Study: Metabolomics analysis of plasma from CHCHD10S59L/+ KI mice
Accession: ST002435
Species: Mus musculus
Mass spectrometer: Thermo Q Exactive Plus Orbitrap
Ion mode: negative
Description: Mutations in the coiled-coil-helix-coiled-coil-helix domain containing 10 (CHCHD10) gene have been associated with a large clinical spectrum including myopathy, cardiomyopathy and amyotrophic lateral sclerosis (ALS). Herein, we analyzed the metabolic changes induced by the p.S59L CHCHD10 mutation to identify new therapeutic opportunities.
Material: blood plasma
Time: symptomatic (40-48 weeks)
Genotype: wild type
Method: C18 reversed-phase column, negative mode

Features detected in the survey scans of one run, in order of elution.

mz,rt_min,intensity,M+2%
213.982,10.73,2.5e5,-
185.118,10.73,2.5e5,-
285.171,10.75,3.4e5,-
199.097,10.75,1.6e5,-
367.213,10.75,5.4e5,-
305.137,10.75,2.9e5,-
253.145,10.75,2.9e5,-
207.102,10.76,1.9e5,-
373.086,10.76,7.5e5,-
367.069,10.76,5.1e5,-
209.118,10.76,3.5e5,-
337.037,10.76,2.5e5,-
197.118,10.77,7.8e5,-
299.082,10.77,7.5e5,-
308.224,10.77,2.6e5,-
435.057,10.77,2.4e5,-
475.230,10.77,2.1e5,-
453.248,10.77,2.1e5,-
295.070,10.77,1.8e5,-
310.203,10.77,8.4e5,-
271.156,10.77,3.7e5,-
326.234,10.77,3.5e5,-
393.229,10.78,2.9e5,-
441.074,10.78,2.8e5,-
311.177,10.78,3.3e5,-
153.128,10.78,1.6e5,-
245.140,10.79,3.3e5,-
221.082,10.80,2.7e5,-
118.926,10.81,3.3e5,-
287.151,10.82,6.5e5,-
183.102,10.82,1.8e5,-
371.256,10.83,3.4e5,-
313.166,10.83,5.4e5,-
188.951,10.83,3.6e5,-
309.133,10.83,2.1e5,-
214.087,10.84,4.9e5,-
258.936,10.84,1.9e5,-
389.032,10.84,5.3e5,-
256.939,10.84,2.4e5,-
256.192,10.85,5.8e5,-
190.948,10.85,2.7e5,-
417.214,10.86,2.2e5,-
285.182,10.87,3.5e5,-
267.122,10.87,3.1e5,-
299.149,10.87,1.7e5,-
314.198,10.87,1.6e5,-
331.177,10.88,1.8e5,-
389.198,10.88,1.7e5,-
180.102,10.89,8.7e5,-
146.960,10.89,5.5e5,-
118.926,10.89,3.1e5,-
409.224,10.89,2.1e5,-
209.118,10.89,2.2e5,-
121.064,10.89,2.2e5,-
248.091,10.89,1.6e5,-
333.136,10.90,4.8e5,-
259.155,10.90,2.3e5,-
266.152,10.91,6.6e5,-
201.149,10.91,1.0e6,-
255.124,10.92,6.9e5,-
193.087,10.92,4.1e5,-
349.003,10.92,1.9e5,-
272.187,10.92,1.9e5,-
249.111,10.92,7.3e5,-
469.202,10.92,4.7e5,-
183.138,10.92,3.9e5,-
373.227,10.92,2.4e5,-
286.112,10.93,1.9e5,-
243.124,10.93,4.4e5,-
118.926,10.93,3.7e5,-
317.099,10.93,1.9e5,-
539.280,10.93,2.7e5,-
359.151,10.94,3.2e5,-
540.366,10.94,2.7e5,-
391.213,10.94,1.1e6,-
109.985,10.94,8.0e5,-
343.061,10.94,3.5e5,-
447.098,10.94,1.6e5,-
311.123,10.95,9.4e5,24
319.153,10.95,3.9e5,-
508.301,10.95,1.8e5,-
332.146,10.95,1.6e5,-
264.158,10.95,9.5e5,-
213.113,10.95,7.9e5,-
342.102,10.95,7.5e5,15
372.135,10.95,7.4e5,-
228.160,10.95,5.4e5,-
507.342,10.95,4.9e5,-
300.135,10.95,4.9e5,45
225.150,10.95,3.7e5,-
379.110,10.95,3.4e5,-
195.102,10.95,3.4e5,-
508.110,10.95,2.7e5,-
514.127,10.95,2.7e5,-
243.135,10.95,2.5e5,-
333.105,10.95,2.2e5,-
575.329,10.95,2.0e5,-
177.091,10.96,4.1e5,-
326.129,10.96,3.3e5,-
278.153,10.96,3.0e5,-
466.189,10.96,2.5e5,-
446.139,10.96,7.6e5,-
226.145,10.96,6.7e5,-
440.122,10.96,3.5e5,-
371.105,10.96,2.5e5,-
157.142,10.96,1.6e5,-
379.155,10.97,3.5e5,-
118.926,10.97,3.5e5,-
145.050,10.97,6.0e5,-
270.014,10.97,2.7e5,-
287.151,10.97,9.4e5,-
309.133,10.97,2.6e5,-
121.064,10.98,8.1e5,-
146.960,10.98,4.3e5,-
267.144,10.98,2.9e5,-
79.956,10.98,2.5e5,-
352.213,10.98,2.3e5,-
118.926,10.99,3.7e5,-
329.245,10.99,1.6e5,-
330.981,10.99,3.5e5,-
207.102,10.99,2.4e5,-
337.143,10.99,1.7e5,-
336.998,11.00,5.3e5,-
202.022,11.00,3.3e5,-
404.986,11.00,2.7e5,-
437.217,11.00,2.6e5,-
79.956,11.01,1.9e5,-
373.187,11.01,1.6e5,-
191.107,11.01,2.4e5,-
118.926,11.02,3.6e5,-
273.135,11.02,1.7e5,-
244.155,11.02,1.7e5,-
209.154,11.02,4.9e5,-
321.132,11.02,2.5e5,-
257.176,11.02,2.1e5,-
325.145,11.02,2.0e5,-
178.123,11.03,2.8e5,-
391.136,11.04,1.6e5,-
323.148,11.04,6.8e5,-
272.187,11.04,5.5e5,-
304.213,11.05,4.9e5,-
385.224,11.05,1.9e5,-
392.206,11.05,4.9e5,-
460.194,11.05,2.1e5,-
290.198,11.05,1.6e5,-
117.918,11.05,7.1e5,-
395.256,11.05,6.4e5,-
262.145,11.05,2.5e5,-
325.166,11.05,2.0e5,-
250.076,11.05,1.9e5,-
209.118,11.06,3.1e5,-
353.234,11.06,3.3e5,-
190.928,11.07,4.6e5,-
173.926,11.07,3.7e5,-
261.026,11.07,2.6e5,-
323.187,11.07,1.8e5,-
146.960,11.07,5.6e5,-
293.188,11.07,2.2e5,-
399.203,11.09,7.3e5,-
117.918,11.09,7.0e5,-
269.140,11.09,1.9e5,-
210.150,11.09,3.1e5,-
299.187,11.09,2.1e5,-
367.224,11.09,3.3e5,-
453.212,11.09,1.6e5,-
431.229,11.10,4.9e5,-
255.160,11.10,2.6e5,-
343.213,11.11,2.4e5,-
309.171,11.12,3.2e5,-
399.241,11.12,1.9e5,-
495.218,11.13,3.7e5,-
363.266,11.13,2.9e5,-
285.171,11.13,2.6e5,-
225.113,11.13,5.2e5,-
191.107,11.13,3.4e5,-
327.182,11.14,3.8e5,-
171.102,11.14,2.9e5,-
173.118,11.15,8.2e5,-
319.114,11.16,9.0e5,-
313.098,11.16,2.6e5,-
357.204,11.16,2.3e5,-
214.145,11.16,7.7e5,-
117.918,11.16,7.5e5,-
328.222,11.16,6.5e5,-
381.085,11.16,1.8e5,-
323.148,11.17,6.1e5,-
387.102,11.17,3.2e5,-
287.187,11.17,2.6e5,-
391.136,11.17,2.0e5,-
640.328,11.17,1.6e5,-
373.141,11.17,3.1e5,-
463.194,11.18,1.9e5,-
522.355,11.18,5.8e5,-
465.209,11.18,4.3e5,-
554.382,11.18,2.2e5,-
309.208,11.18,7.9e5,-
395.206,11.18,7.0e5,-
345.229,11.18,3.0e5,-
118.926,11.18,2.9e5,-
239.129,11.19,2.1e5,-
270.208,11.19,2.8e5,-
253.145,11.20,3.4e5,-
118.926,11.20,3.1e5,-
258.171,11.20,3.1e5,-
369.229,11.21,1.1e6,-
187.133,11.21,1.1e6,-
342.229,11.21,3.1e5,-
199.043,11.22,5.2e5,-
255.122,11.22,3.1e5,-
483.218,11.22,6.8e5,-
387.243,11.22,3.5e5,29
386.255,11.22,1.6e5,-
223.134,11.22,5.1e5,-
351.266,11.22,1.7e5,-
381.229,11.22,1.7e5,-
329.176,11.23,2.5e5,-
257.176,11.23,2.0e5,-
325.203,11.24,3.7e5,-
287.151,11.24,1.9e5,-
132.922,11.24,7.7e5,-
410.222,11.25,3.7e5,37
241.145,11.25,2.2e5,-
213.149,11.25,7.6e5,-
399.203,11.25,6.2e5,-
353.198,11.25,6.1e5,-
372.240,11.25,4.1e5,-
393.229,11.25,3.7e5,-
488.239,11.25,3.0e5,-
352.222,11.25,2.0e5,-
131.943,11.26,7.8e5,-
259.192,11.26,5.4e5,-
185.118,11.26,4.0e5,-
333.169,11.26,3.3e5,-
419.206,11.26,1.9e5,-
146.960,11.26,5.8e5,-
341.187,11.27,1.7e5,-
211.134,11.27,7.8e5,-
354.229,11.27,7.4e5,-
118.926,11.28,3.1e5,-
331.192,11.28,2.7e5,-
283.153,11.29,7.6e5,-
351.141,11.29,2.8e5,-
207.139,11.29,2.0e5,-
289.203,11.29,3.7e5,-
237.150,11.29,2.9e5,-
323.187,11.29,2.4e5,-
295.109,11.29,1.7e5,-
256.192,11.30,1.0e6,-
227.129,11.30,7.2e5,-
270.172,11.30,1.9e5,-
199.134,11.30,2.8e5,-
324.181,11.30,1.6e5,-
388.271,11.31,3.1e5,-
339.193,11.31,1.8e5,-
545.280,11.32,3.5e5,-
375.104,11.32,3.3e5,-
154.063,11.32,2.7e5,-
439.154,11.32,1.6e5,-
409.271,11.32,4.1e5,-
326.904,11.32,1.8e5,-
349.203,11.34,5.1e5,-
228.160,11.34,3.5e5,-
283.192,11.34,2.3e5,-
115.039,11.34,1.6e5,-
146.960,11.35,5.2e5,-
307.203,11.35,2.4e5,-
405.151,11.35,8.0e5,-
473.139,11.35,2.6e5,-
399.134,11.35,2.4e5,-
338.234,11.35,1.6e5,-
242.140,11.36,5.0e5,-
118.926,11.36,3.1e5,-
627.097,11.36,1.7e5,-
313.202,11.37,1.9e5,-
309.171,11.37,9.0e5,-
423.134,11.37,8.8e5,-
351.135,11.37,6.0e5,27
235.134,11.37,2.7e5,-
433.094,11.37,2.0e5,-
438.099,11.37,2.0e5,-
352.222,11.37,1.7e5,-
447.110,11.37,1.6e5,-
587.360,11.38,1.1e6,10
609.342,11.38,8.2e5,8
491.122,11.38,5.6e5,-
367.213,11.38,5.0e5,-
565.126,11.38,4.6e5,-
329.153,11.38,4.4e5,28
376.099,11.38,2.5e5,-
677.329,11.38,2.3e5,-
419.123,11.38,1.9e5,-
377.159,11.38,1.8e5,-
497.139,11.38,1.0e6,-
351.218,11.38,8.5e5,-
399.203,11.38,6.8e5,-
393.102,11.38,6.5e5,-
341.197,11.38,3.2e5,-
633.115,11.38,2.2e5,-
310.175,11.38,2.0e5,-
259.192,11.39,8.6e5,-
316.156,11.39,2.8e5,-
559.109,11.39,2.9e5,-
145.050,11.40,5.1e5,-
118.926,11.40,3.5e5,-
323.223,11.41,4.9e5,-
179.107,11.41,1.8e5,-
411.287,11.42,6.1e5,-
359.208,11.42,2.2e5,-
344.245,11.42,4.9e5,-
239.165,11.42,2.3e5,-
146.960,11.42,5.3e5,-
374.255,11.42,4.0e5,-
340.213,11.42,2.6e5,-
596.322,11.43,5.2e5,-
393.229,11.43,5.0e5,-
285.165,11.43,1.6e5,-
292.154,11.44,2.9e5,-
92.928,11.44,1.7e5,-
211.134,11.44,9.2e5,-
299.187,11.44,9.2e5,-
230.986,11.44,2.5e5,-
594.306,11.45,3.0e5,-
279.122,11.45,2.2e5,-
255.033,11.45,1.8e5,-
331.213,11.45,2.2e5,-
341.245,11.47,8.2e5,-
342.229,11.47,2.3e5,-
267.161,11.48,5.4e5,-
118.926,11.48,2.6e5,-
401.117,11.49,4.5e5,-
327.113,11.49,3.7e5,-
375.218,11.49,3.5e5,-
395.100,11.49,2.6e5,-
225.149,11.49,1.9e5,-
411.287,11.50,5.1e5,-
469.105,11.50,2.4e5,-
347.185,11.50,4.1e5,-
284.224,11.50,2.6e5,-
351.180,11.51,3.5e5,-
270.172,11.51,1.9e5,-
329.198,11.52,1.0e6,-
259.192,11.52,1.9e5,-
377.234,11.54,2.3e5,-
394.891,11.55,1.8e5,-
405.265,11.55,1.7e5,-
117.918,11.55,7.9e5,-
118.926,11.56,3.2e5,-
295.155,11.56,1.9e5,-
255.122,11.56,2.1e5,-
353.197,11.57,2.7e5,-
431.229,11.57,2.0e5,-
228.160,11.58,2.8e5,-
187.133,11.58,8.3e5,-
373.203,11.59,3.5e5,-
326.234,11.59,3.3e5,-
227.165,11.59,9.9e5,-
352.250,11.59,2.6e5,-
146.960,11.59,5.6e5,-
409.222,11.60,2.1e5,-
333.136,11.60,1.7e5,-
324.143,11.60,1.7e5,-
341.234,11.60,1.1e6,-
338.196,11.60,4.5e5,-
323.223,11.60,2.9e5,-
201.149,11.61,4.2e5,-
118.926,11.61,2.8e5,-
303.218,11.61,2.4e5,-
449.255,11.61,2.1e5,-
229.181,11.61,7.9e5,-
325.120,11.61,2.7e5,-
337.164,11.61,2.0e5,-
157.086,11.62,3.9e5,-
255.160,11.62,3.0e5,-
333.208,11.62,7.5e5,-
297.169,11.62,1.7e5,-
281.137,11.62,1.6e5,-
213.149,11.63,7.3e5,-
387.240,11.63,6.0e5,-
475.269,11.63,4.0e5,-
401.195,11.63,2.7e5,-
354.229,11.63,2.4e5,-
290.140,11.63,2.0e5,-
315.197,11.63,4.5e5,12
407.281,11.63,3.3e5,-
283.156,11.63,2.2e5,-
383.245,11.63,2.3e5,-
211.134,11.63,1.8e5,-
117.918,11.64,8.2e5,-
351.180,11.64,5.5e5,-
419.167,11.64,1.6e5,-
451.271,11.65,9.4e5,-
342.229,11.65,2.9e5,-
508.877,11.65,1.6e5,-
511.249,11.65,4.6e5,-
473.253,11.65,1.9e5,-
118.926,11.66,3.1e5,-
389.255,11.66,2.5e5,-
293.213,11.66,2.0e5,-
395.206,11.66,2.8e5,-
312.227,11.66,1.8e5,-
